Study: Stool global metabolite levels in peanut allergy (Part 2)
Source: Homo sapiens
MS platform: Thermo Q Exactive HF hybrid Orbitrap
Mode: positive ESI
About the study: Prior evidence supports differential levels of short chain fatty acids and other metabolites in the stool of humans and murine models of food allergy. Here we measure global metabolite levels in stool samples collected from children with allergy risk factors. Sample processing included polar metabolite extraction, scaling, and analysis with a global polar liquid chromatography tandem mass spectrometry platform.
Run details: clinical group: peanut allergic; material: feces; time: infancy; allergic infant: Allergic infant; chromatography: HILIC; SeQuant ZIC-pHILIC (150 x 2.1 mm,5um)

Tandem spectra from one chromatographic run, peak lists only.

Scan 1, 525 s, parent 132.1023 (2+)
strong (>30%): 86.0436 86.0972
medium (5-30%): 69.0708 85.0402 132.1025
weak (<5%): 72.1643 75.2645 75.2688 75.2867 78.5687 78.5735 78.6216 85.8761 86.0375 86.0497 87.0449 152.9739 152.9863

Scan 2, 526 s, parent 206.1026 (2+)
strong (>30%): 188.0920 206.1026
medium (5-30%): 56.0504 60.0453 69.0343 81.0344 84.0452 99.0445 115.0631 132.0446 142.0865 146.0814 160.0972 164.0920 170.0815 178.0501
weak (<5%): 114.0554 128.0710

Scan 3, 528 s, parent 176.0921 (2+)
strong (>30%): 84.0451 112.0761 130.0865 158.0813 176.0919
medium (5-30%): 56.0503 84.0814
weak (<5%): 85.0293

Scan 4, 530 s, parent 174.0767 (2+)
strong (>30%): 128.0709 174.0764
medium (5-30%): 70.0659 71.0499 82.0660 84.0815 100.0762 128.1073 132.0489 156.0656
weak (<5%): 67.0550 85.0407 93.0712 131.0452

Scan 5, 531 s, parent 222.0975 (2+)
strong (>30%): 126.0552 138.0551 168.0656 186.0761 204.0867
medium (5-30%): 69.0344 84.0451 96.0450 98.0610 144.0656 176.0901
weak (<5%): 56.0504 60.0454 80.0502 81.0345 97.0292 109.0291

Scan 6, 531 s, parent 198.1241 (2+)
strong (>30%): 95.0610 154.1340 198.1242
medium (5-30%): 60.0817 68.0503

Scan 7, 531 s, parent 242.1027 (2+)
strong (>30%): 242.1025
medium (5-30%): 96.0450 152.0709
weak (<5%): 58.0662 110.0605 224.0920

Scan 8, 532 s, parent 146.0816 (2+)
strong (>30%): 82.0659 100.0763 146.0813
medium (5-30%): 86.0605
weak (<5%): 72.0818 128.0710

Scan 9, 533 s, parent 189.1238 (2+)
strong (>30%): 70.0660 126.0917 189.1235
medium (5-30%): 69.0344 114.0918 116.0715 127.0394 143.1183
weak (<5%): 57.0343 84.0816 113.0350 115.0870 143.0897 153.0545

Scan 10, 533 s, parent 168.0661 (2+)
strong (>30%): 168.0657
medium (5-30%): 80.0502 96.0450 124.0396 126.0554 138.0550
weak (<5%): 69.0342 78.0348 89.0604 98.0609 122.0600 127.0500 150.0549

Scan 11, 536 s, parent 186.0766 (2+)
strong (>30%): 138.0552 144.0658 186.0766
medium (5-30%): 69.0343 81.0340 84.0452 96.0450 97.0289 98.0605 126.0553 168.0658
weak (<5%): 109.0292

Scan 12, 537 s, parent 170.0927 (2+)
strong (>30%): 124.0873 170.0929
medium (5-30%): 83.0611 96.0689 109.0765
weak (<5%): 56.0504 68.0503 97.0766

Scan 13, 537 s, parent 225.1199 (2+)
strong (>30%): 155.6044
medium (5-30%): 58.9959 60.0818 79.0551 85.0292 96.0452 105.0012 107.0861 130.0497 144.1025 162.1128 189.0948 207.1057 225.1173
weak (<5%): 60.0454 86.9907 112.0479 131.9523

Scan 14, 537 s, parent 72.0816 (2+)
strong (>30%): 55.0551 72.0816
medium (5-30%): 56.0503 57.0582
weak (<5%): 53.0395

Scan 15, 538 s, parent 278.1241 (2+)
strong (>30%): 260.1132
medium (5-30%): 70.0660 84.0816 100.0763 112.0762 116.0710 128.0709 232.1180 242.1024 278.1239
weak (<5%): 214.1072 261.1161

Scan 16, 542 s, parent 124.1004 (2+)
strong (>30%): 77.0920
medium (5-30%): 59.0685
weak (<5%): 124.1004

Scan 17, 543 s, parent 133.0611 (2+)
strong (>30%): 90.0557 115.0506
medium (5-30%): 72.0451 73.0405 133.0611
weak (<5%): 55.0187 72.0816 72.3499 78.7287 78.8099 78.8147 86.0324 86.2784 86.3596 94.5625 107.8779 121.7782 154.7949

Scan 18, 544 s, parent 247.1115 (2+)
strong (>30%): 114.0666 115.0704 247.1120
medium (5-30%): 73.0292 74.0325
weak (<5%): 85.0293 124.0872 136.5788 177.6178

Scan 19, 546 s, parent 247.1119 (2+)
strong (>30%): 114.0666 115.0704 247.1121
medium (5-30%): 73.0292 74.0325
weak (<5%): 124.0875

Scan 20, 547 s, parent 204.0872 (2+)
strong (>30%): 126.0552 138.0551 144.0656
medium (5-30%): 84.0451 96.0449 97.0290 98.0607 158.0810 168.0658 186.0760 204.0868
weak (<5%): 60.0454 69.0343 70.0659 81.0342 109.0291 140.0707

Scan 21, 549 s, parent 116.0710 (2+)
strong (>30%): 70.0660 116.0710

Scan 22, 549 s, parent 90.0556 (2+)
strong (>30%): 72.0453 72.0815 90.0556
medium (5-30%): 61.0296 73.0851 74.9623 78.2444 78.2578 78.2624 78.2780 81.7748 85.5127 85.5352 85.5994 93.8839 98.5207 103.4725 107.8737

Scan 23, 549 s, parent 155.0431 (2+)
strong (>30%): 112.0373 155.0428
medium (5-30%): 58.9384 62.9768 64.4169 77.7655 77.8209 77.8258 77.9453 77.9972 78.0141 85.2917 86.3648 93.6075 102.6971 114.0667 131.6935 138.0163

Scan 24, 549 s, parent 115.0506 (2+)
strong (>30%): 73.0404 115.0506
medium (5-30%): 55.0187 61.0405 70.0296 72.0453 98.0240

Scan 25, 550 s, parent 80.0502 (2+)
strong (>30%): 80.0503
weak (<5%): 53.0395

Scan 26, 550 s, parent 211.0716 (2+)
strong (>30%): 72.0452 96.0450 167.0816 211.0715
medium (5-30%): 122.0603 193.0611 194.0450
weak (<5%): 165.0665

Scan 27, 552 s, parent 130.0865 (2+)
strong (>30%): 84.0815 130.0865
weak (<5%): 56.0504

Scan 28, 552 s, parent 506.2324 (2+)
strong (>30%): 279.1340 307.1290 422.1925 488.2230 506.2346
medium (5-30%): 55.0552 70.0659 72.0815 116.0709 150.0914 216.1243 309.1431 327.1548 337.1391 345.1679 355.1511 452.2027 470.2127

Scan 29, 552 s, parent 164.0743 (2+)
strong (>30%): 147.0476
medium (5-30%): 61.0115 87.0447 119.0165
weak (<5%): 73.0115 100.0251

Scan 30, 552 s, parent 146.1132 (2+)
strong (>30%): 82.0659 100.0763
